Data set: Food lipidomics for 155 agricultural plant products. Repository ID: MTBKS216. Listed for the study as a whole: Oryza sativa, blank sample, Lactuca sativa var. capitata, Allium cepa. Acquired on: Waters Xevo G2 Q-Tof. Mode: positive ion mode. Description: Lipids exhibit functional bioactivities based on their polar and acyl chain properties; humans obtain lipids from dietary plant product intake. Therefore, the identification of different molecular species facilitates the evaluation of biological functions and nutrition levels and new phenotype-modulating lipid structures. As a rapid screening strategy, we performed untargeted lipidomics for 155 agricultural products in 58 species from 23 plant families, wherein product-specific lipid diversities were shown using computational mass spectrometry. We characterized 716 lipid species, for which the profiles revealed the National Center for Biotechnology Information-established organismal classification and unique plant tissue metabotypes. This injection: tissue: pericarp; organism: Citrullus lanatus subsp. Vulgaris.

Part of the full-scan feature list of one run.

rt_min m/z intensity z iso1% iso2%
12.22 392.291 4.9e2 - - -
12.22 167.035 6.0e2 - - -
12.22 158.155 4.5e2 - - -
12.22 165.143 3.4e2 - - -
12.23 169.131 1.4e3 - - -
12.23 139.122 5.9e2 - - -
12.23 114.092 4.5e2 - - -
12.24 279.158 4.5e2 - - -
12.24 871.576 3.5e2 - - -
12.25 756.563 5.3e2 - - -
12.25 213.180 4.1e2 - - -
12.26 301.219 6.0e2 - - -
12.26 151.120 6.9e2 - - -
12.26 171.149 5.4e2 - - -
12.27 155.110 4.1e2 - - -
12.27 156.143 3.8e2 - - -
12.28 199.171 4.0e2 - - -
12.28 338.340 8.6e2 - - -
12.28 111.091 3.1e2 - - -
12.29 451.364 4.1e2 - - -
12.30 427.376 5.4e2 - - -
12.31 155.119 6.2e2 - - -
12.32 149.021 8.0e2 - - -
12.32 156.138 6.1e2 - - -
12.34 251.186 4.2e2 - - -
12.35 758.550 3.3e2 - - -
12.35 188.960 1.1e3 - - -
12.35 450.355 5.8e2 - - -
12.35 167.035 4.3e2 - - -
12.36 279.161 6.0e2 - - -
12.37 149.933 1.4e3 - - -
12.37 427.377 8.0e2 - - -
12.37 301.216 4.8e2 - - -
12.38 301.220 6.6e2 - - -
12.39 199.176 3.7e2 - - -
12.39 171.149 6.9e2 - - -
12.40 392.289 7.1e2 - - -
12.40 190.960 1.3e3 - - -
12.40 167.039 4.5e2 - - -
12.40 137.109 3.9e2 - - -
